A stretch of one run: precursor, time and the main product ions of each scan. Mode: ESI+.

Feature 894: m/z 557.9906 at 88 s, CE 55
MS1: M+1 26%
mass	Relative intensity
70.066	0.041
144.003	0.369
159.998	1.000
161.002	0.033
250.946	0.371
289.971	0.125
304.860	0.038
304.882	0.078
347.963	0.061

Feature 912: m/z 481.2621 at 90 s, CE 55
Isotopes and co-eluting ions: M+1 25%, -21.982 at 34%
mass	Relative intensity
55.019	0.090
74.074	0.097
172.054	0.091
176.013	0.106
179.086	0.125
203.025	0.216
222.853	0.101
223.805	0.104
255.019	0.164
273.029	0.188
297.256	0.089
347.085	0.087
481.262	1.000

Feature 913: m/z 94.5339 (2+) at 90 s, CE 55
mass	Relative intensity
55.055	0.375
56.966	0.532
67.055	1.000
82.477	0.156
91.482	0.498
92.000	0.241
92.032	0.179
104.908	0.368
121.958	0.209
123.955	0.148
132.955	0.167
148.969	0.218
150.966	0.411
176.681	0.156

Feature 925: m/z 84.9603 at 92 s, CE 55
mass	Relative intensity
56.050	0.069
56.966	1.000
69.034	0.052
71.953	0.220
84.960	0.907

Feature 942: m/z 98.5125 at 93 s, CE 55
mass	Relative intensity
53.040	0.062
55.935	0.031
56.943	0.040
56.966	1.000
57.034	0.034
68.953	0.979
70.066	0.159
71.050	0.293
72.938	0.076
81.034	0.043
81.071	0.102
87.005	0.056
90.948	0.055

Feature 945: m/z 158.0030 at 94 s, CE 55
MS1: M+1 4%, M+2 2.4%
mass	Relative intensity
78.998	0.355
97.008	1.000
106.992	0.378
120.024	0.068
125.003	0.533
130.008	0.040
148.019	0.038

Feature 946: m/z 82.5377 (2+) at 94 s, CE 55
mass	Relative intensity
55.055	0.162
56.050	0.060
56.966	0.275
59.522	0.042
62.025	0.055
67.511	0.049
71.030	1.000
71.530	0.056
72.029	0.086
77.009	0.037
80.035	0.319
82.538	0.223
100.025	0.194
118.035	0.050

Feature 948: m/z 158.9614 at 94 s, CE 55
mass	Relative intensity
55.935	0.060
78.998	0.319
97.008	1.000
106.992	0.379
120.024	0.070
125.003	0.514
130.008	0.042
148.019	0.042

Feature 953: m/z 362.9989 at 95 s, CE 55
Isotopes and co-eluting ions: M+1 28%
mass	Relative intensity
56.966	0.096
75.089	0.057
87.002	0.052
120.081	0.080
159.998	1.000
179.085	0.057
207.907	0.119
235.178	0.068
263.988	0.210
293.109	0.068
304.873	0.082
339.116	0.065

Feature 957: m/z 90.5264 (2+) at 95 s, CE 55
mass	Relative intensity
56.966	0.284
65.039	0.139
67.511	0.109
68.453	0.066
68.516	0.065
68.520	0.070
68.953	1.000
71.346	0.074
72.938	0.164
74.350	0.072
80.958	0.062
87.005	0.167
113.964	0.452
131.975	0.184

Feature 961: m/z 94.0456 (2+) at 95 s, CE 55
mass	Relative intensity
56.966	0.593
67.055	0.993
82.477	0.504
90.531	0.458
91.002	0.516
91.055	0.511
91.482	0.637
99.537	0.379
100.487	0.313
104.908	0.451
121.958	0.347
130.959	0.509
148.969	1.000
150.966	0.307

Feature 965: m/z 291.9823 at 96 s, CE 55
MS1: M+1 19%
mass	Relative intensity
55.019	0.031
56.966	0.037
81.070	0.032
136.076	0.049
156.987	0.044
166.971	0.074
176.014	0.034
193.982	0.096
194.966	0.048
195.973	0.032
205.982	0.047
211.993	0.063
247.993	1.000
291.983	0.194

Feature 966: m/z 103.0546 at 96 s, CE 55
mass	Relative intensity
60.987	0.051
78.998	0.187
97.008	1.000
103.055	0.057

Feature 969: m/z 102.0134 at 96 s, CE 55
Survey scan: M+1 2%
mass	Relative intensity
60.987	0.102
78.998	0.306
97.008	1.000

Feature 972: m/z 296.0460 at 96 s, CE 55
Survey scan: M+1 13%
mass	Relative intensity
84.960	0.339
96.935	0.121
97.008	0.171
136.062	0.312
176.014	0.978
178.971	0.159
194.024	0.152
194.966	0.187
203.024	1.000
231.019	0.288
248.977	0.144
252.044	0.161
255.019	0.365
273.029	0.771

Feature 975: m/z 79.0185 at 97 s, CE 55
mass	Relative intensity
53.039	0.036
56.966	1.000
58.505	0.046
60.987	0.123
63.998	0.052
67.511	0.206
76.516	0.180
79.019	0.036
79.022	0.078

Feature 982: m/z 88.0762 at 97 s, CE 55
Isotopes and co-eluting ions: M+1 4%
mass	Relative intensity
65.890	0.005
65.997	0.005
70.066	0.012
71.013	0.005
88.076	1.000

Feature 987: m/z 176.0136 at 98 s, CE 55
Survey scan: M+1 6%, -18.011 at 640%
mass	Relative intensity
56.966	0.187
78.998	0.235
84.960	0.284
97.008	1.000
106.992	0.369
120.024	0.129
121.008	0.128
125.003	0.551
133.044	0.074
139.018	0.159
148.019	0.177
148.055	0.095
151.055	0.122
176.014	0.497

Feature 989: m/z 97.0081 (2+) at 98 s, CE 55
mass	Relative intensity
55.055	0.083
55.935	0.514
56.966	1.000
66.953	0.073
67.453	0.079
67.953	0.192
68.453	0.115
69.034	0.116
70.066	0.113
78.998	0.061
79.055	0.057
97.008	0.639
120.024	0.066
155.071	0.049

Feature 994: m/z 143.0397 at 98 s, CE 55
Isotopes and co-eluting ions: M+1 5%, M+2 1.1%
mass	Relative intensity
51.029	0.089
60.966	0.103
78.998	0.243
80.988	0.096
97.008	0.938
111.847	0.086
120.024	1.000
138.034	0.238

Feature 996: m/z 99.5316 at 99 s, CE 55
mass	Relative intensity
54.960	0.033
56.050	0.098
56.966	0.032
58.030	1.000
58.079	0.033
65.917	0.042
68.953	0.110
69.034	0.550
71.048	0.033
71.050	0.136
72.045	0.051
72.082	0.037
81.071	0.043
82.066	0.219

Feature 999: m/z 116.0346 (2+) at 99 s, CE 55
mass	Relative intensity
54.035	0.065
55.019	0.328
56.014	0.379
60.009	0.431
60.045	0.059
70.030	0.583
70.066	0.113
74.938	0.062
88.040	0.961
92.949	0.031
97.008	0.140
98.060	0.034
116.035	1.000
207.462	0.044

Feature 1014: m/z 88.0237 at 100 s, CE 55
mass	Relative intensity
66.952	0.739
70.066	1.000

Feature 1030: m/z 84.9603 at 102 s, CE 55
mass	Relative intensity
56.050	0.039
56.966	0.953
69.034	0.032
71.953	0.225
84.960	1.000

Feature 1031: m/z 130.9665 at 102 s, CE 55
mass	Relative intensity
60.987	0.061
71.930	0.046
78.998	0.224
97.008	1.000
103.055	0.044
107.951	0.043
120.024	0.218
125.962	0.035

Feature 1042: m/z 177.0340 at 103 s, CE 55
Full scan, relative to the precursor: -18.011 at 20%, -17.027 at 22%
mass	Relative intensity
56.966	0.114
78.998	0.270
97.008	1.000
106.992	0.300
120.024	0.130
121.008	0.145
123.023	0.131
125.003	0.509
133.044	0.736
139.018	0.175
148.018	0.112
151.055	0.982
174.071	0.094
177.034	0.131

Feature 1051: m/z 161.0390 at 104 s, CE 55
mass	Relative intensity
55.055	0.055
56.966	0.053
78.998	0.234
97.008	1.000
106.992	0.052
114.971	0.077
118.065	0.057
120.024	0.203
125.003	0.103
133.044	0.068
138.034	0.821
151.001	0.072
151.055	0.170
161.039	0.108

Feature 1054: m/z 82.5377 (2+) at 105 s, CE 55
mass	Relative intensity
55.055	0.148
56.050	0.050
56.966	0.307
59.522	0.042
62.025	0.052
67.510	0.047
71.030	1.000
71.530	0.097
72.029	0.125
80.035	0.323
82.538	0.252
100.025	0.204
118.035	0.055
148.969	0.044

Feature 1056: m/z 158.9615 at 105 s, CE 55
mass	Relative intensity
55.935	0.051
78.998	0.338
97.008	1.000
106.992	0.364
120.024	0.071
125.003	0.503
130.008	0.031
148.018	0.033

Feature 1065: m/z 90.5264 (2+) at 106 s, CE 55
mass	Relative intensity
56.966	0.491
65.039	0.067
65.872	0.063
67.511	0.115
68.953	1.000
71.930	0.082
72.082	0.078
72.938	0.132
79.019	0.067
87.005	0.195
113.964	0.522
115.965	0.109
131.975	0.155
154.991	0.071

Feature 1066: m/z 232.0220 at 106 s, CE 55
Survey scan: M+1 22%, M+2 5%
mass	Relative intensity
61.011	0.194
78.998	0.203
97.008	1.000
106.992	0.180
120.024	0.137
125.003	0.299
133.008	0.696
151.018	0.870
156.023	0.121
161.003	0.565
176.014	0.099
179.013	0.477
184.019	0.127
208.955	0.198

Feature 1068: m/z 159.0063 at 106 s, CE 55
mass	Relative intensity
55.935	0.058
78.998	0.234
97.008	1.000
106.992	0.288
120.024	0.117
125.003	0.481
130.008	0.065
148.019	0.062

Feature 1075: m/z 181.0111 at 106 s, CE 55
mass	Relative intensity
70.066	0.032
75.027	0.041
97.008	0.114
125.071	0.043
152.062	0.444
153.070	1.000
154.073	0.058
169.065	0.044
174.985	0.190
179.081	0.042

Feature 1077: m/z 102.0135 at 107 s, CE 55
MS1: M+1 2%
mass	Relative intensity
60.987	0.097
78.998	0.301
97.008	1.000

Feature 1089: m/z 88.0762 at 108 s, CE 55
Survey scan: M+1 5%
mass	Relative intensity
56.991	0.006
70.066	0.008
72.045	0.008
88.076	1.000

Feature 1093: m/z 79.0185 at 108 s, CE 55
mass	Relative intensity
56.966	1.000
58.505	0.068
60.987	0.133
67.511	0.177
76.516	0.177
79.019	0.072
79.022	0.046

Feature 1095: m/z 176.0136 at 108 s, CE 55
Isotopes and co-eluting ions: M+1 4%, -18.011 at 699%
mass	Relative intensity
56.966	0.129
78.998	0.266
84.960	0.166
97.008	1.000
106.992	0.419
120.024	0.134
121.008	0.090
125.003	0.708
133.044	0.095
139.018	0.111
148.019	0.166
148.055	0.141
151.055	0.150
176.014	0.286

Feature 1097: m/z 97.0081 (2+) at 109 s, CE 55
mass	Relative intensity
55.055	0.070
55.935	0.469
56.966	1.000
66.953	0.090
67.453	0.153
67.953	0.094
68.453	0.120
69.034	0.096
70.066	0.117
72.938	0.100
78.998	0.068
79.055	0.056
97.008	0.465
120.024	0.045

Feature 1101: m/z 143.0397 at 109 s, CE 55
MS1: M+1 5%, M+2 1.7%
mass	Relative intensity
60.987	0.184
69.046	0.074
72.045	0.083
76.935	0.079
78.998	0.436
84.960	0.118
97.008	1.000
102.014	0.117
113.964	0.088
120.024	0.989
138.034	0.219
143.040	0.162

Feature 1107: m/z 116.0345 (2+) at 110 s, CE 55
mass	Relative intensity
54.035	0.041
55.019	0.302
56.014	0.404
60.009	0.448
60.045	0.032
70.030	0.588
70.066	0.103
74.938	0.105
88.040	1.000
92.949	0.052
97.008	0.146
98.061	0.042
116.035	0.952
207.457	0.036

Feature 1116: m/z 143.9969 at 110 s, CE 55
mass	Relative intensity
62.930	0.609
74.043	0.176
78.998	0.280
80.927	0.150
84.960	0.566
97.008	0.898
120.024	1.000
121.008	0.180
121.966	0.794
138.034	0.237

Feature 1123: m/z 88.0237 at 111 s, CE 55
mass	Relative intensity
70.066	1.000

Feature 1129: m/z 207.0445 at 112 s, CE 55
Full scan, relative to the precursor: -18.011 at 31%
mass	Relative intensity
55.055	0.057
78.998	0.049
97.008	0.269
106.992	0.087
125.003	0.132
147.064	0.042
151.055	0.067
156.975	0.098
158.990	0.073
161.039	0.081
174.985	1.000
179.050	0.071
184.970	0.533
198.001	0.086

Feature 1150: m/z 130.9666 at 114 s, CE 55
mass	Relative intensity
60.987	0.061
71.930	0.048
78.998	0.263
97.008	1.000
120.024	0.235
125.961	0.030

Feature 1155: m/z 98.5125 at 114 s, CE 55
mass	Relative intensity
56.943	0.044
56.966	1.000
67.952	0.034
68.953	0.856
70.066	0.112
71.050	0.178
72.938	0.092
79.055	0.032
81.071	0.065
87.005	0.094
90.948	0.048

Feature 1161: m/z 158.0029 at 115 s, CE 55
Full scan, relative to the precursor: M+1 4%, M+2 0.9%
mass	Relative intensity
60.987	0.032
78.998	0.373
97.008	1.000
106.992	0.407
120.024	0.061
125.003	0.581
130.008	0.045
148.018	0.038

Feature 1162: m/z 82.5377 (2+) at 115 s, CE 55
mass	Relative intensity
55.055	0.133
56.050	0.071
56.966	0.326
62.025	0.062
67.511	0.061
71.030	1.000
71.530	0.078
72.029	0.083
80.035	0.249
82.538	0.195
91.543	0.061
94.046	0.038
100.025	0.214
118.035	0.046

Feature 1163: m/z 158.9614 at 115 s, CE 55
mass	Relative intensity
55.935	0.065
60.987	0.031
78.998	0.359
97.008	1.000
106.992	0.354
120.024	0.066
125.003	0.554
130.008	0.034
148.019	0.034

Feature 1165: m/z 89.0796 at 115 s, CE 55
mass	Relative intensity
60.958	0.089
61.012	0.040
67.953	0.160
68.953	1.000
70.066	0.058
72.045	0.120
72.938	0.078
87.005	0.099
89.080	0.847

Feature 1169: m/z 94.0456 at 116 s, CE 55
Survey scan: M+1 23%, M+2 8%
mass	Relative intensity
56.966	0.371
67.055	1.000
82.929	0.300
91.002	0.549
91.055	0.997

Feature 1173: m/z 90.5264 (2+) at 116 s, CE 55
mass	Relative intensity
56.966	0.398
65.855	0.086
65.880	0.077
68.953	1.000
71.366	0.082
71.930	0.111
72.938	0.175
74.344	0.071
76.516	0.082
87.005	0.089
97.010	0.075
113.964	0.326
115.964	0.094
131.974	0.121

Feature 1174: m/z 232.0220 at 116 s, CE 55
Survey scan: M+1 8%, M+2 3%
mass	Relative intensity
61.011	0.230
78.998	0.186
97.008	1.000
106.992	0.172
120.024	0.125
125.003	0.294
133.008	0.788
151.018	0.829
156.024	0.086
161.003	0.585
179.013	0.442
184.019	0.110
208.955	0.189
209.006	0.076

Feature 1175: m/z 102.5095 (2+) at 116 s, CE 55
mass	Relative intensity
60.987	0.087
78.998	0.300
97.008	1.000
120.024	0.182

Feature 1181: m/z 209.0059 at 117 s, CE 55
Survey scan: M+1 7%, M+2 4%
mass	Relative intensity
61.011	0.178
75.027	1.000
97.008	0.418
125.003	0.117
133.008	0.261
151.018	0.336
152.965	0.103
153.070	0.109
161.003	0.232
170.976	0.109
174.985	0.745
179.013	0.231
181.065	0.214
184.969	0.339

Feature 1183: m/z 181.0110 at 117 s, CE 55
mass	Relative intensity
75.027	0.061
97.008	0.183
125.071	0.046
151.018	0.034
152.062	0.449
153.070	1.000
154.073	0.048
169.065	0.043
174.985	0.238
179.081	0.041
181.011	0.036

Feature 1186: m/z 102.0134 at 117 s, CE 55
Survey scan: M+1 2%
mass	Relative intensity
60.987	0.102
78.998	0.305
97.008	1.000

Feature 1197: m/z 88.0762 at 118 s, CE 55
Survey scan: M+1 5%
mass	Relative intensity
51.901	0.005
65.966	0.005
67.953	0.011
80.959	0.007
88.076	1.000

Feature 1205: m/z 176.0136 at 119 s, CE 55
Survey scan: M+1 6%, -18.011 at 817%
mass	Relative intensity
56.966	0.123
78.998	0.238
84.960	0.086
97.008	1.000
106.992	0.445
120.024	0.148
121.008	0.078
125.003	0.801
130.008	0.094
138.035	0.065
148.019	0.153
148.055	0.092
166.066	0.078
176.014	0.180

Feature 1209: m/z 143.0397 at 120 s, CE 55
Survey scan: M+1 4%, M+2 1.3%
mass	Relative intensity
60.987	0.162
65.889	0.077
65.911	0.091
78.998	0.243
84.960	0.167
97.008	1.000
120.024	0.864
138.034	0.219

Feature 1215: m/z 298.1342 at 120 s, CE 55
mass	Relative intensity
60.952	0.132
70.066	0.141
132.024	0.110
136.062	0.444
158.040	0.121
160.055	1.000
176.050	0.133
205.991	0.125
209.205	0.232
217.072	0.132
229.113	0.393
250.984	0.137
257.108	0.181
275.118	0.322

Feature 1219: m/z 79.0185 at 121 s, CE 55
mass	Relative intensity
56.966	1.000
58.505	0.034
60.987	0.107
67.511	0.174
76.516	0.116
79.019	0.063

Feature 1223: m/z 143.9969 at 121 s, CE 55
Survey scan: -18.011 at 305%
mass	Relative intensity
62.930	0.558
63.025	0.187
70.978	0.219
71.039	0.151
78.998	0.288
84.960	0.609
97.008	0.874
103.956	0.152
120.024	0.830
121.966	1.000
138.034	0.257

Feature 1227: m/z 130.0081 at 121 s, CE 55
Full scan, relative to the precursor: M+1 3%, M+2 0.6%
mass	Relative intensity
60.987	0.093
78.998	0.312
97.008	1.000
102.013	0.031
120.024	0.213

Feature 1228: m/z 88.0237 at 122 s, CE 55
mass	Relative intensity
65.974	0.421
65.995	0.376
70.066	1.000
88.022	0.386

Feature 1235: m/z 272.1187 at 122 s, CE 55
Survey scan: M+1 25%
mass	Relative intensity
70.066	0.507
84.960	0.710
97.008	0.531
134.039	1.000
136.062	0.782
157.904	0.551
158.039	0.486
160.055	0.542
176.014	0.492
176.086	0.830
203.097	0.918
231.092	0.838
244.949	0.868
249.103	0.665

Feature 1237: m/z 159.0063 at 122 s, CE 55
mass	Relative intensity
55.935	0.061
78.998	0.245
97.008	1.000
106.992	0.290
120.024	0.118
125.003	0.479
130.008	0.061
148.019	0.063

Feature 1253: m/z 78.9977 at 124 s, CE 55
mass	Relative intensity
56.966	1.000
58.505	0.047
60.987	0.125
67.511	0.154
76.516	0.141
78.998	0.551

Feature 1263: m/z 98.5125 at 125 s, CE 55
mass	Relative intensity
56.943	0.054
56.966	0.951
57.936	0.031
67.953	0.037
68.953	1.000
70.066	0.111
71.050	0.109
72.938	0.095
79.055	0.043
81.071	0.068
87.005	0.063
90.948	0.041

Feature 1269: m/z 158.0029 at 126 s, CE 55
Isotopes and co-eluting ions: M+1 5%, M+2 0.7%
mass	Relative intensity
78.998	0.359
97.008	1.000
106.992	0.386
120.024	0.066
125.003	0.530
130.008	0.039
148.019	0.032

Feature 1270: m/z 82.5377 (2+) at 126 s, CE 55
mass	Relative intensity
55.055	0.112
56.050	0.050
56.966	0.280
59.522	0.052
62.025	0.060
67.511	0.055
71.030	1.000
71.530	0.057
72.029	0.121
80.035	0.295
81.034	0.037
82.538	0.218
100.025	0.221
118.035	0.060

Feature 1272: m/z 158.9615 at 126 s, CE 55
mass	Relative intensity
55.935	0.049
60.987	0.034
78.998	0.347
97.008	1.000
106.992	0.376
120.024	0.094
125.003	0.567
130.008	0.042
148.019	0.038

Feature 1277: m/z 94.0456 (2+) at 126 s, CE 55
mass	Relative intensity
67.055	1.000
90.531	0.667
91.002	0.605
91.055	0.592
91.482	0.754
97.008	0.349
99.537	0.532
100.487	0.361
104.908	0.518
105.045	0.402
121.958	0.640
130.958	0.584
132.955	0.351
148.969	0.902

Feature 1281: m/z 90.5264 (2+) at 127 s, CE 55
mass	Relative intensity
56.966	0.396
65.039	0.054
65.841	0.050
67.511	0.100
68.441	0.044
68.953	1.000
71.930	0.071
72.938	0.156
76.516	0.090
79.018	0.066
87.005	0.161
113.964	0.465
115.964	0.095
131.974	0.128

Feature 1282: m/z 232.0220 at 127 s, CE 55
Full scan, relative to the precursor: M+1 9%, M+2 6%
mass	Relative intensity
61.011	0.189
78.998	0.222
97.008	1.000
106.992	0.183
120.024	0.138
125.003	0.301
133.008	0.737
151.018	0.910
156.024	0.131
161.003	0.628
179.013	0.506
184.019	0.120
208.955	0.103
209.006	0.088

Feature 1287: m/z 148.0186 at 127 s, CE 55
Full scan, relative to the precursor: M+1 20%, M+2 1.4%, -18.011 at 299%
mass	Relative intensity
60.908	0.247
64.928	0.366
65.039	0.648
97.008	0.258
106.916	0.197
111.044	0.187
121.029	1.000
121.040	0.368
123.965	0.485
125.139	0.232
130.029	0.298
138.034	0.643
148.019	0.287

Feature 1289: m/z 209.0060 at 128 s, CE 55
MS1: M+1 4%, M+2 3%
mass	Relative intensity
61.011	0.241
75.027	1.000
97.008	0.427
106.992	0.103
125.003	0.121
133.008	0.262
151.018	0.396
152.965	0.076
153.070	0.077
161.003	0.235
174.985	0.515
179.013	0.237
181.065	0.176
184.969	0.268

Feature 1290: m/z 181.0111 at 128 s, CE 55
mass	Relative intensity
61.011	0.039
75.027	0.119
78.998	0.052
97.008	0.278
125.071	0.034
133.008	0.035
151.018	0.053
152.062	0.451
153.070	1.000
154.074	0.048
169.065	0.048
174.985	0.236
179.081	0.042
181.011	0.062

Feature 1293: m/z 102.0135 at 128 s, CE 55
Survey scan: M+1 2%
mass	Relative intensity
60.987	0.111
78.998	0.321
97.008	1.000

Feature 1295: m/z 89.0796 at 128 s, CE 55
mass	Relative intensity
60.958	0.069
61.011	0.092
67.953	0.174
68.953	0.858
70.066	0.069
72.045	0.171
72.938	0.136
87.005	0.137
89.080	1.000

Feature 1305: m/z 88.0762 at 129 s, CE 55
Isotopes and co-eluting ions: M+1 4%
mass	Relative intensity
67.952	0.007
88.076	1.000

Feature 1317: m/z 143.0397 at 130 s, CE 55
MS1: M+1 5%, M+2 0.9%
mass	Relative intensity
60.987	0.119
68.040	0.069
71.088	0.067
78.998	0.352
84.960	0.080
97.008	1.000
102.014	0.146
120.024	0.984
126.996	0.069
138.034	0.174

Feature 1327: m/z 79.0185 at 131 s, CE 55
mass	Relative intensity
56.966	1.000
58.505	0.073
60.987	0.118
63.999	0.039
67.511	0.230
76.516	0.169
79.019	0.055

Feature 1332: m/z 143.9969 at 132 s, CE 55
mass	Relative intensity
60.966	0.188
62.930	0.621
78.998	0.349
84.960	0.648
97.008	1.000
120.024	0.990
121.967	0.542
139.019	0.191

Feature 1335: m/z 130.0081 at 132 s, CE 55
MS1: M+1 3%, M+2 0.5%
mass	Relative intensity
60.987	0.065
78.998	0.272
97.008	1.000
120.024	0.243

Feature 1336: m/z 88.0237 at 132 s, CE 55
mass	Relative intensity
67.952	1.000
70.066	0.964
88.022	0.956

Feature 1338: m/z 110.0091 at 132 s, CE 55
mass	Relative intensity
67.055	0.136
67.953	0.034
68.953	1.000
68.983	0.058
69.071	0.036
75.939	0.041
79.055	0.031
81.071	0.089
82.066	0.044
86.993	0.222
91.891	0.031
100.025	0.302
105.004	0.681
106.005	0.051

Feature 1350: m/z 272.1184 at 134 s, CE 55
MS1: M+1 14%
mass	Relative intensity
56.966	0.199
84.960	0.423
120.024	0.212
134.039	0.953
136.062	0.210
158.040	0.209
160.055	0.318
162.071	0.207
176.086	0.649
185.087	0.250
188.087	0.259
203.097	1.000
231.093	0.804
249.103	0.770

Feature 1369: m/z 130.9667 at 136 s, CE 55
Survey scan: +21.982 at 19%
mass	Relative intensity
60.987	0.078
71.930	0.056
78.998	0.230
89.940	0.031
97.008	1.000
107.951	0.038
120.024	0.234
125.961	0.031

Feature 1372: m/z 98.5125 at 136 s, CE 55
mass	Relative intensity
56.943	0.063
56.966	0.936
67.953	0.057
68.953	1.000
70.066	0.086
71.050	0.119
72.938	0.119
77.958	0.034
81.071	0.096
87.005	0.099
90.948	0.055

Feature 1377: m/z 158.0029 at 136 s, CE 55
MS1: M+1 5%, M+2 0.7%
mass	Relative intensity
60.987	0.037
78.998	0.420
97.008	1.000
106.992	0.387
120.024	0.073
125.003	0.527
130.008	0.039
148.019	0.038

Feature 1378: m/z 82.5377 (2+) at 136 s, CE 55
mass	Relative intensity
55.055	0.108
56.050	0.073
56.966	0.323
59.522	0.052
62.025	0.069
67.511	0.083
71.030	1.000
71.530	0.080
72.029	0.117
80.035	0.319
81.034	0.058
82.538	0.251
91.543	0.057
100.025	0.258

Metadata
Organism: Bacteroides thetaiotaomicron
Instrument: Thermo Q-Exactive HF
Sample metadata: material: microbial cells; treatment: 13C-labelled inulin tracer; strain: ATCC 29148; time: 24 h; method: Fmoc-derivatization-LC-HRMS; sample source: Bacteroides thetaiotaomicron cells
Project: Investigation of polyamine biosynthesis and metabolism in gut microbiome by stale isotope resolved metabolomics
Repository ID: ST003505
